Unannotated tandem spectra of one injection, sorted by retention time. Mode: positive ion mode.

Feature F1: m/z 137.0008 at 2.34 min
peak_mz <- c(74.012, 76.998, 77.987, 78.978, 78.992, 80.009, 86.003, 86.071, 86.123, 86.992, 87.952, 87.999, 90.916, 95.009, 95.998, 96.102, 97.003, 100.938, 102.950, 104.013, 108.012, 108.993, 109.986, 116.005, 116.993, 118.991, 125.011, 126.012)
RelativeIntensity <- c(32, 101, 282, 25, 45, 35, 361, 49, 36, 912, 32, 21, 27, 1000, 931, 41, 69, 34, 37, 298, 38, 54, 25, 74, 22, 34, 27, 27)

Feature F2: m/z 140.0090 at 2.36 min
peak_mz <- c(78.995, 79.021, 80.993, 88.000, 88.991, 95.043, 96.970, 97.006, 99.003, 101.988, 104.971, 106.954, 110.008, 110.982, 115.013, 118.016, 119.013, 122.979, 124.944, 124.966, 127.989, 129.968)
RelativeIntensity <- c(237, 99, 187, 161, 513, 173, 105, 1000, 820, 215, 135, 102, 535, 118, 143, 125, 272, 76, 53, 171, 118, 125)

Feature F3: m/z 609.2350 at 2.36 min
peak_mz <- c(165.045, 166.054, 184.089, 185.095, 191.063, 224.122, 225.130, 272.109, 302.122, 304.121, 318.119, 319.126, 330.113, 331.122, 334.137, 347.108, 348.124, 362.088, 362.138, 423.155, 456.137, 488.166, 547.241, 548.246, 565.248, 566.250, 567.265, 609.242)
RelativeIntensity <- c(75, 196, 400, 160, 269, 256, 400, 70, 86, 79, 116, 113, 96, 206, 83, 89, 155, 127, 410, 109, 116, 312, 958, 446, 1000, 326, 74, 276)

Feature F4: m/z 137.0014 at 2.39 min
peak_mz <- c(72.940, 76.998, 77.988, 80.993, 85.873, 86.002, 86.959, 86.993, 87.028, 87.928, 87.998, 95.008, 95.999, 104.014, 104.947, 107.000, 108.013, 109.985, 116.006, 116.052, 116.994, 118.945, 122.966)
RelativeIntensity <- c(34, 32, 342, 33, 34, 152, 48, 446, 30, 29, 150, 1000, 566, 372, 30, 73, 36, 93, 300, 31, 29, 25, 25)

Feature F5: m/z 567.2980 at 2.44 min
peak_mz <- c(91.052, 105.038, 118.065, 120.044, 132.044, 137.055, 146.026, 147.056, 148.038, 160.037, 177.113, 178.048, 187.051, 204.079, 212.108, 220.072, 220.134, 222.091, 237.105, 247.084, 250.091, 265.097, 266.111, 268.098, 282.135, 283.108, 308.099, 567.296)
RelativeIntensity <- c(62, 34, 91, 248, 160, 33, 35, 277, 107, 87, 69, 157, 61, 85, 33, 80, 48, 68, 88, 102, 41, 1000, 72, 280, 56, 171, 36, 149)

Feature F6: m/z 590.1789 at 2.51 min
peak_mz <- c(117.128, 121.067, 132.039, 134.048, 157.014, 158.105, 187.151, 219.059, 250.085, 257.098, 258.032, 268.098, 277.088, 279.139, 307.130, 307.188, 308.087, 325.670, 336.082, 342.066, 356.037, 360.078, 418.904, 433.658, 447.674, 522.136, 543.046, 565.072)
RelativeIntensity <- c(79, 69, 78, 75, 61, 80, 72, 61, 64, 104, 65, 198, 73, 65, 61, 1000, 293, 72, 68, 97, 67, 151, 65, 68, 74, 87, 63, 79)

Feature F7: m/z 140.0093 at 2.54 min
peak_mz <- c(76.956, 77.015, 78.997, 80.994, 81.012, 88.990, 93.986, 97.007, 99.002, 108.998, 117.015, 124.961, 124.998, 125.972, 129.964)
RelativeIntensity <- c(46, 88, 261, 76, 121, 58, 99, 1000, 448, 208, 91, 170, 47, 262, 49)

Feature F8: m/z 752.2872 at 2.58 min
peak_mz <- c(147.056, 173.069, 182.095, 183.092, 184.092, 185.108, 197.107, 199.125, 200.125, 205.061, 213.102, 217.061, 225.101, 226.107, 227.119, 243.112, 244.115, 271.107, 272.111, 286.097, 327.161, 332.102, 399.146, 417.158, 418.161, 435.167, 436.171)
RelativeIntensity <- c(89, 46, 37, 193, 29, 49, 32, 107, 23, 46, 76, 40, 59, 22, 43, 686, 101, 1000, 173, 31, 26, 33, 21, 450, 93, 256, 56)

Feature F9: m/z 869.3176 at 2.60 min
peak_mz <- c(86.094, 120.082, 147.054, 162.090, 182.096, 183.090, 184.090, 185.074, 190.084, 199.115, 205.054, 213.100, 217.057, 225.101, 227.121, 243.112, 244.118, 271.058, 271.109, 272.111, 286.100, 332.103, 349.155, 367.164, 417.116, 417.157, 418.162, 435.165)
RelativeIntensity <- c(49, 52, 141, 63, 48, 179, 38, 52, 43, 37, 38, 140, 46, 123, 71, 482, 92, 88, 1000, 163, 49, 53, 69, 74, 58, 529, 97, 162)

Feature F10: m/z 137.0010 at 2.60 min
peak_mz <- c(74.971, 76.999, 77.988, 83.876, 86.003, 86.916, 86.992, 87.030, 87.051, 87.997, 89.114, 94.861, 95.008, 95.067, 95.123, 95.997, 100.974, 102.954, 104.012, 107.988, 108.995, 109.988, 116.005, 116.994, 118.951, 118.994, 120.000, 125.013)
RelativeIntensity <- c(65, 177, 153, 36, 471, 41, 547, 33, 50, 200, 33, 48, 1000, 52, 44, 623, 45, 41, 297, 35, 44, 77, 177, 35, 75, 62, 48, 46)

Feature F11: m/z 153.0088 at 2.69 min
peak_mz <- c(78.996, 79.020, 88.958, 88.987, 90.974, 97.007, 101.014, 104.959, 104.997, 106.971, 109.014, 110.020, 114.003, 120.941, 122.969, 123.008, 123.999, 124.162, 124.982, 125.000, 135.941, 137.919, 139.000, 140.829, 140.979, 141.016, 141.987, 142.987)
RelativeIntensity <- c(195, 64, 164, 80, 108, 1000, 209, 61, 201, 48, 85, 403, 160, 47, 144, 263, 51, 44, 55, 37, 65, 41, 166, 38, 162, 117, 249, 95)

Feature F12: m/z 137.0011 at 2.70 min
peak_mz <- c(77.987, 86.002, 86.992, 87.927, 87.998, 95.009, 95.068, 95.999, 96.997, 98.990, 99.023, 100.859, 100.992, 102.000, 102.952, 104.013, 107.000, 114.008, 115.936, 116.009, 118.949, 118.992, 119.133, 125.011)
RelativeIntensity <- c(397, 418, 890, 67, 75, 953, 26, 1000, 33, 32, 36, 23, 60, 51, 21, 676, 93, 47, 30, 32, 37, 38, 28, 99)

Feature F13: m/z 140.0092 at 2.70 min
peak_mz <- c(78.995, 79.011, 79.023, 88.991, 89.994, 96.970, 97.006, 99.003, 108.970, 117.011, 123.952, 124.964, 125.974)
RelativeIntensity <- c(84, 83, 138, 92, 206, 273, 1000, 933, 176, 271, 115, 225, 60)

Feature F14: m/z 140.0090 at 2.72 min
peak_mz <- c(78.998, 80.989, 88.990, 97.008, 99.002, 102.988, 108.974, 110.995, 117.014, 118.993, 120.022, 122.968, 124.963, 125.973)
RelativeIntensity <- c(416, 112, 119, 909, 1000, 179, 169, 331, 189, 241, 130, 160, 420, 100)

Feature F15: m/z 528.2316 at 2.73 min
peak_mz <- c(70.061, 83.048, 125.070, 131.051, 160.074, 162.060, 181.064, 185.104, 188.068, 197.107, 202.058, 213.116, 214.087, 214.122, 226.081, 230.118, 231.125, 237.098, 248.062, 261.122, 312.172, 328.127, 354.114, 364.164, 366.177, 392.163, 410.171, 428.182)
RelativeIntensity <- c(147, 898, 138, 93, 112, 212, 234, 118, 234, 93, 140, 160, 192, 168, 98, 1000, 118, 93, 94, 118, 133, 305, 124, 112, 182, 151, 541, 135)

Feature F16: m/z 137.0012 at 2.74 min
peak_mz <- c(76.997, 77.986, 78.955, 86.003, 86.993, 87.035, 87.892, 87.996, 94.061, 94.980, 95.008, 95.999, 97.001, 97.994, 99.007, 102.952, 104.011, 107.001, 107.992, 108.012, 108.923, 115.966, 116.005, 116.991, 118.933, 125.008, 129.007, 129.999)
RelativeIntensity <- c(257, 323, 36, 566, 842, 51, 44, 112, 40, 44, 1000, 764, 72, 40, 108, 34, 250, 49, 59, 84, 35, 44, 401, 34, 44, 109, 37, 40)

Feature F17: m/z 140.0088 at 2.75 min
peak_mz <- c(78.996, 80.992, 92.974, 97.005, 97.995, 99.004, 104.970, 106.956, 109.010, 110.005, 110.987, 117.018, 125.001, 125.972, 126.983)
RelativeIntensity <- c(1000, 611, 336, 339, 196, 665, 80, 104, 261, 113, 163, 153, 125, 110, 144)

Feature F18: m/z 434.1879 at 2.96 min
peak_mz <- c(147.054, 168.064, 172.060, 180.080, 183.091, 184.072, 184.097, 185.071, 185.107, 186.074, 197.107, 198.114, 199.050, 207.092, 213.102, 214.107, 225.101, 226.107, 234.093, 260.147, 261.152, 286.097, 287.105, 288.142, 289.146, 388.190, 416.179, 434.190)
RelativeIntensity <- c(80, 31, 37, 35, 901, 31, 187, 232, 248, 36, 176, 88, 42, 67, 136, 34, 274, 75, 89, 765, 126, 81, 35, 1000, 139, 38, 33, 74)

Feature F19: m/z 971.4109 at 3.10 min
peak_mz <- c(95.086, 135.084, 144.076, 171.118, 185.107, 187.114, 197.108, 213.101, 214.104, 215.107, 216.104, 225.102, 240.030, 256.109, 257.103, 268.110, 305.196, 360.117, 371.156, 383.266, 407.306, 433.148, 450.185, 468.205, 469.217, 486.211, 505.362, 538.320)
RelativeIntensity <- c(50, 83, 92, 72, 736, 50, 96, 1000, 152, 71, 55, 105, 50, 505, 171, 121, 52, 58, 50, 57, 50, 83, 82, 714, 198, 177, 53, 49)

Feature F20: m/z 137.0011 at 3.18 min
peak_mz <- c(73.970, 76.997, 77.930, 77.988, 78.018, 78.989, 79.019, 86.003, 86.991, 87.022, 87.060, 87.928, 87.998, 95.009, 95.998, 97.000, 98.014, 99.003, 102.950, 104.016, 105.017, 107.990, 108.006, 109.986, 116.007, 118.993, 125.010, 134.015)
RelativeIntensity <- c(37, 51, 26, 96, 77, 54, 59, 506, 625, 84, 72, 33, 115, 1000, 684, 158, 47, 71, 48, 255, 59, 93, 76, 66, 74, 37, 130, 32)

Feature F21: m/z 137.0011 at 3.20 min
peak_mz <- c(70.982, 72.990, 76.998, 77.986, 78.015, 78.997, 85.937, 86.004, 86.904, 86.992, 87.071, 87.990, 93.057, 95.009, 95.997, 97.991, 102.953, 104.014, 105.013, 109.973, 116.004, 118.003, 118.948, 125.008)
RelativeIntensity <- c(28, 30, 102, 667, 37, 43, 37, 175, 31, 565, 56, 82, 36, 1000, 819, 37, 93, 561, 36, 25, 264, 37, 27, 108)

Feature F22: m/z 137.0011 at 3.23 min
peak_mz <- c(69.979, 74.976, 76.998, 77.986, 78.013, 79.959, 86.003, 86.993, 87.935, 87.998, 88.989, 91.986, 95.009, 95.055, 95.998, 97.003, 100.979, 104.015, 106.996, 108.009, 109.986, 112.987, 113.021, 116.004, 116.997, 125.010)
RelativeIntensity <- c(36, 21, 70, 223, 23, 21, 183, 1000, 37, 28, 23, 23, 920, 23, 519, 169, 28, 290, 24, 47, 32, 27, 26, 45, 29, 120)

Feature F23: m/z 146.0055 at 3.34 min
peak_mz <- c(70.957, 71.927, 72.938, 76.999, 77.986, 81.989, 86.003, 86.993, 87.997, 90.946, 94.973, 95.008, 95.998, 97.003, 99.004, 100.938, 104.014, 104.063, 106.924, 109.970, 113.017, 116.907, 116.981, 122.935, 125.012, 125.958, 134.919, 135.920)
RelativeIntensity <- c(171, 63, 231, 277, 427, 87, 717, 85, 191, 297, 80, 1000, 590, 133, 74, 71, 808, 74, 126, 150, 87, 133, 81, 71, 117, 65, 271, 80)

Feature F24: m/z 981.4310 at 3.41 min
peak_mz <- c(185.106, 186.109, 213.102, 214.103, 256.108, 257.109, 268.106, 468.201, 469.206, 486.218, 500.219, 518.247, 519.243)
RelativeIntensity <- c(393, 45, 1000, 115, 181, 39, 84, 331, 71, 26, 22, 97, 27)

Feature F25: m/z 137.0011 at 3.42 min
peak_mz <- c(74.013, 76.997, 77.964, 77.988, 78.011, 78.994, 86.002, 86.992, 87.996, 94.975, 95.009, 95.998, 96.106, 97.001, 104.013, 104.083, 105.003, 116.005, 125.010, 134.976)
RelativeIntensity <- c(37, 65, 34, 176, 29, 91, 346, 946, 43, 42, 677, 1000, 22, 67, 412, 33, 32, 281, 39, 42)

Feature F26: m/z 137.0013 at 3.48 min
peak_mz <- c(70.085, 72.989, 76.997, 77.987, 81.901, 85.972, 86.004, 86.993, 87.048, 87.071, 87.931, 87.994, 91.886, 94.984, 95.009, 95.050, 95.998, 96.999, 98.066, 100.935, 102.951, 104.015, 107.001, 107.987, 116.003, 116.996, 118.946, 125.009)
RelativeIntensity <- c(66, 33, 34, 116, 25, 41, 257, 784, 34, 45, 32, 102, 45, 36, 1000, 25, 828, 64, 37, 30, 34, 603, 54, 44, 125, 88, 36, 46)

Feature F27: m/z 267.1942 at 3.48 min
peak_mz <- c(79.019, 91.053, 95.054, 95.087, 103.051, 107.084, 109.102, 117.067, 121.063, 131.084, 132.043, 133.066, 135.043, 135.115, 144.945, 146.023, 147.118, 155.076, 168.079, 169.097, 178.063, 179.075, 196.076, 197.086, 203.179, 207.073, 222.090, 224.073)
RelativeIntensity <- c(220, 272, 1000, 379, 217, 347, 322, 385, 347, 269, 477, 256, 389, 516, 657, 337, 433, 217, 296, 272, 248, 390, 266, 462, 340, 408, 717, 479)

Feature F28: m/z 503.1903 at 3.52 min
peak_mz <- c(120.043, 129.068, 144.081, 147.054, 148.040, 156.080, 161.081, 173.071, 182.083, 183.090, 185.107, 188.093, 190.086, 197.107, 198.112, 201.067, 201.102, 213.103, 218.078, 225.103, 229.099, 241.100, 242.104, 243.113, 270.094, 271.107, 288.135, 503.197)
RelativeIntensity <- c(108, 135, 132, 150, 150, 320, 132, 318, 119, 132, 340, 200, 123, 1000, 94, 87, 215, 448, 106, 189, 210, 128, 211, 124, 93, 160, 216, 214)

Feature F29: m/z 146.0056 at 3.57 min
peak_mz <- c(71.930, 86.994, 89.902, 89.938, 90.917, 90.947, 92.947, 95.009, 104.013, 106.980, 116.007, 116.150, 116.909, 120.940, 123.990, 125.010, 134.919, 135.920, 139.924)
RelativeIntensity <- c(126, 1000, 247, 318, 257, 289, 319, 811, 727, 175, 345, 140, 410, 155, 168, 284, 270, 148, 117)

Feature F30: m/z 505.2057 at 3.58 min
peak_mz <- c(107.086, 109.100, 120.044, 123.086, 148.039, 159.090, 168.077, 183.090, 185.072, 185.108, 190.087, 197.110, 200.072, 203.081, 213.080, 213.102, 214.102, 218.082, 219.079, 225.104, 243.111, 271.107, 288.134, 301.061, 303.068, 385.083, 477.214, 505.208)
RelativeIntensity <- c(136, 91, 273, 104, 696, 138, 100, 212, 103, 938, 533, 142, 125, 147, 122, 441, 264, 667, 95, 217, 668, 550, 672, 133, 103, 84, 102, 1000)

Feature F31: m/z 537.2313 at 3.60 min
peak_mz <- c(120.044, 144.079, 148.038, 149.039, 157.075, 183.091, 185.069, 185.106, 190.086, 197.108, 200.070, 213.102, 214.108, 217.097, 218.080, 219.084, 225.102, 257.128, 258.133, 260.147, 274.154, 285.123, 286.124, 302.149, 303.156, 501.219, 519.226, 520.231)
RelativeIntensity <- c(281, 84, 524, 53, 225, 499, 150, 367, 406, 216, 103, 258, 52, 184, 718, 73, 246, 624, 95, 54, 55, 974, 121, 461, 73, 51, 1000, 307)

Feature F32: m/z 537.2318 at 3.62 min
peak_mz <- c(71.047, 95.049, 120.044, 148.040, 157.075, 168.082, 172.076, 182.065, 183.066, 183.092, 185.072, 185.106, 190.087, 197.103, 213.100, 217.098, 218.082, 225.103, 257.129, 258.129, 285.124, 286.129, 288.134, 302.149, 303.155, 477.163, 519.229, 520.229)
RelativeIntensity <- c(74, 68, 322, 744, 185, 76, 150, 71, 86, 512, 161, 423, 366, 136, 279, 371, 677, 330, 494, 86, 874, 146, 77, 967, 77, 122, 1000, 311)

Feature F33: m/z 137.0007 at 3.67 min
peak_mz <- c(69.988, 71.005, 74.016, 77.987, 78.015, 78.048, 78.085, 78.977, 78.992, 79.979, 86.003, 86.992, 87.878, 87.925, 87.997, 95.009, 95.998, 96.104, 97.004, 98.995, 102.949, 104.014, 104.855, 108.018, 113.015, 116.005, 124.995, 125.013)
RelativeIntensity <- c(30, 31, 66, 260, 35, 26, 36, 30, 26, 20, 346, 798, 47, 63, 61, 1000, 758, 40, 83, 28, 28, 424, 21, 33, 36, 107, 26, 25)

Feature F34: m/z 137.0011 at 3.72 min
peak_mz <- c(69.984, 77.988, 85.974, 86.002, 86.992, 87.929, 87.994, 89.999, 91.923, 95.008, 95.998, 97.000, 98.989, 101.916, 104.010, 104.081, 107.000, 116.006, 116.994, 118.943, 125.009)
RelativeIntensity <- c(84, 470, 70, 194, 651, 21, 46, 80, 47, 515, 1000, 126, 53, 48, 119, 22, 58, 246, 45, 65, 82)

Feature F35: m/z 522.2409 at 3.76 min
peak_mz <- c(130.034, 144.079, 147.040, 170.999, 183.092, 184.096, 185.071, 185.107, 197.107, 198.107, 213.104, 225.102, 226.101, 260.148, 261.150, 269.089, 284.114, 288.141, 289.145, 292.007, 322.142, 458.225, 459.232, 476.241, 486.224, 487.229, 504.237, 505.235)
RelativeIntensity <- c(55, 64, 52, 55, 1000, 81, 280, 695, 251, 55, 392, 420, 60, 730, 126, 104, 74, 635, 273, 52, 59, 381, 175, 58, 611, 139, 325, 164)

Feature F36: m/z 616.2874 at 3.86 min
peak_mz <- c(135.036, 150.062, 154.934, 250.087, 271.140, 278.078, 279.096, 280.096, 295.086, 296.094, 306.123, 310.110, 311.110, 332.129, 334.149, 358.323, 360.160, 366.169, 367.177, 400.185, 432.215, 453.176, 470.197, 522.120, 588.533, 598.278, 599.285, 616.291)
RelativeIntensity <- c(56, 37, 32, 42, 38, 271, 90, 105, 126, 49, 72, 1000, 143, 114, 144, 37, 32, 445, 121, 32, 50, 32, 42, 38, 40, 128, 121, 545)

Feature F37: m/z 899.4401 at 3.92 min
peak_mz <- c(135.116, 266.084, 278.081, 279.086, 292.098, 304.095, 304.133, 306.113, 310.108, 311.118, 318.115, 320.125, 330.119, 332.128, 338.138, 344.129, 345.125, 348.123, 350.139, 357.133, 358.143, 364.154, 400.189, 432.218, 433.220, 434.220)
RelativeIntensity <- c(33, 21, 86, 22, 28, 21, 38, 36, 159, 26, 28, 20, 25, 83, 24, 59, 30, 47, 42, 28, 42, 80, 55, 1000, 288, 27)

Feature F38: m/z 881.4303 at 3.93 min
peak_mz <- c(109.103, 120.998, 295.095, 310.107, 322.100, 330.117, 332.140, 334.102, 336.116, 348.125, 349.230, 350.134, 352.157, 360.161, 362.136, 362.918, 364.157, 388.182, 390.163, 402.171, 432.219, 433.223)
RelativeIntensity <- c(26, 20, 27, 108, 28, 23, 42, 44, 35, 59, 27, 28, 50, 27, 24, 20, 173, 21, 23, 23, 1000, 322)

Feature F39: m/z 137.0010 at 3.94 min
peak_mz <- c(76.995, 77.988, 78.013, 78.992, 86.002, 86.993, 95.008, 95.997, 104.013, 105.936, 106.998, 116.006, 121.081)
RelativeIntensity <- c(50, 125, 68, 67, 220, 500, 1000, 501, 109, 32, 36, 313, 50)

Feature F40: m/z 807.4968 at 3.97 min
peak_mz <- c(313.178, 415.247, 416.251, 417.252)
RelativeIntensity <- c(125, 1000, 203, 22)

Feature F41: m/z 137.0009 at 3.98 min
peak_mz <- c(72.935, 77.985, 85.999, 86.993, 87.933, 87.986, 90.099, 95.009, 95.999, 99.019, 99.901, 100.937, 104.015, 116.006, 119.998, 125.010)
RelativeIntensity <- c(213, 107, 174, 980, 99, 200, 73, 1000, 775, 223, 70, 126, 551, 154, 146, 101)

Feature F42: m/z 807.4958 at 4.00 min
peak_mz <- c(313.178, 314.185, 415.247, 416.251)
RelativeIntensity <- c(137, 24, 1000, 196)

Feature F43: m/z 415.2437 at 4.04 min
peak_mz <- c(71.079, 84.079, 91.053, 93.068, 102.090, 132.043, 137.062, 164.045, 170.955, 179.068, 181.033, 183.997, 187.096, 190.966, 199.076, 201.982, 204.943, 218.959, 221.971, 222.949, 247.968, 256.044, 262.986, 266.961, 271.111, 312.123, 313.176, 387.282)
RelativeIntensity <- c(102, 109, 168, 111, 111, 85, 99, 222, 108, 1000, 121, 140, 94, 150, 87, 92, 144, 172, 87, 205, 96, 117, 184, 92, 132, 105, 233, 93)

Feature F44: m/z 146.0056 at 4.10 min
peak_mz <- c(71.929, 74.016, 77.982, 79.023, 85.999, 86.991, 87.048, 87.929, 89.968, 90.948, 91.947, 95.009, 95.999, 104.013, 108.958, 115.982, 116.005, 125.009, 128.937, 130.040, 136.979)
RelativeIntensity <- c(299, 698, 280, 383, 341, 291, 129, 265, 202, 530, 244, 1000, 604, 827, 231, 127, 274, 215, 269, 129, 160)

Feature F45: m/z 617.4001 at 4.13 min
peak_mz <- c(267.196, 272.224, 289.177, 290.180, 291.190, 293.214, 351.214, 352.225, 377.195, 378.197, 617.405)
RelativeIntensity <- c(21, 18, 499, 82, 21, 10, 45, 12, 54, 22, 1000)

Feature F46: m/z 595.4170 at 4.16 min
peak_mz <- c(81.069, 93.068, 95.084, 97.066, 107.081, 109.101, 119.084, 123.121, 133.100, 137.100, 139.109, 147.118, 153.095, 154.098, 161.133, 173.133, 189.163, 191.141, 203.183, 213.162, 231.176, 249.189, 267.197, 268.196, 293.207, 294.217, 311.230, 509.279)
RelativeIntensity <- c(77, 112, 190, 69, 104, 194, 210, 86, 111, 89, 58, 98, 53, 64, 63, 81, 54, 68, 77, 108, 219, 250, 1000, 68, 356, 111, 77, 57)

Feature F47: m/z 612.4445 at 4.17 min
peak_mz <- c(85.066, 95.084, 97.102, 121.097, 132.043, 136.105, 149.132, 163.144, 173.134, 189.163, 227.195, 231.175, 249.140, 249.183, 250.190, 267.193, 268.205, 293.213, 301.173, 311.218, 340.223, 344.073, 384.175, 411.118, 437.125, 442.260, 506.928, 553.157)
RelativeIntensity <- c(182, 349, 203, 152, 196, 175, 423, 214, 386, 164, 164, 215, 184, 502, 187, 1000, 712, 304, 203, 413, 153, 169, 160, 163, 179, 150, 170, 229)

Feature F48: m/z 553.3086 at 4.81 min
peak_mz <- c(71.084, 79.019, 225.039, 251.046, 252.046, 253.055, 299.058, 307.109, 308.112, 355.062, 363.171, 364.178, 419.237, 420.241, 475.298, 476.301, 553.302)
RelativeIntensity <- c(21, 49, 57, 924, 45, 22, 51, 601, 66, 23, 1000, 199, 694, 117, 320, 44, 31)

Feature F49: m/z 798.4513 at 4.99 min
peak_mz <- c(221.119, 302.084, 328.093, 329.095, 331.118, 342.110, 343.126, 344.127, 349.232, 350.239, 353.099, 354.109, 355.113, 388.114, 400.190, 422.175, 423.169, 428.222, 454.199, 455.203, 456.180, 457.180, 472.208, 780.381, 780.448, 781.448, 782.460, 798.458)
RelativeIntensity <- c(15, 21, 20, 12, 15, 17, 14, 11, 44, 24, 12, 36, 17, 13, 17, 42, 15, 24, 44, 17, 114, 39, 157, 12, 158, 100, 22, 1000)

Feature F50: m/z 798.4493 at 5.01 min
peak_mz <- c(313.114, 328.093, 340.098, 341.101, 343.111, 344.108, 347.095, 349.236, 350.239, 353.098, 388.114, 422.182, 423.179, 424.193, 428.216, 454.193, 455.215, 456.177, 457.189, 471.218, 472.216, 473.218, 681.359, 779.433, 780.445, 781.447, 782.454, 798.458)
RelativeIntensity <- c(13, 19, 15, 19, 31, 13, 18, 36, 19, 17, 13, 37, 19, 33, 20, 15, 17, 119, 26, 16, 153, 18, 14, 13, 88, 56, 13, 1000)

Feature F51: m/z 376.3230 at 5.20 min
peak_mz <- c(79.018, 80.024, 80.944, 123.086, 138.917, 151.943, 153.993, 154.932, 159.112, 172.963, 201.060, 205.117, 256.906, 295.836, 297.811, 298.313, 299.316, 307.864, 308.072, 319.095, 331.218)
RelativeIntensity <- c(1000, 93, 131, 106, 116, 220, 145, 125, 77, 65, 79, 68, 86, 116, 107, 992, 257, 51, 135, 105, 94)

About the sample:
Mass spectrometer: Maxis II HD Bruker q-TOF
Run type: standard
Project: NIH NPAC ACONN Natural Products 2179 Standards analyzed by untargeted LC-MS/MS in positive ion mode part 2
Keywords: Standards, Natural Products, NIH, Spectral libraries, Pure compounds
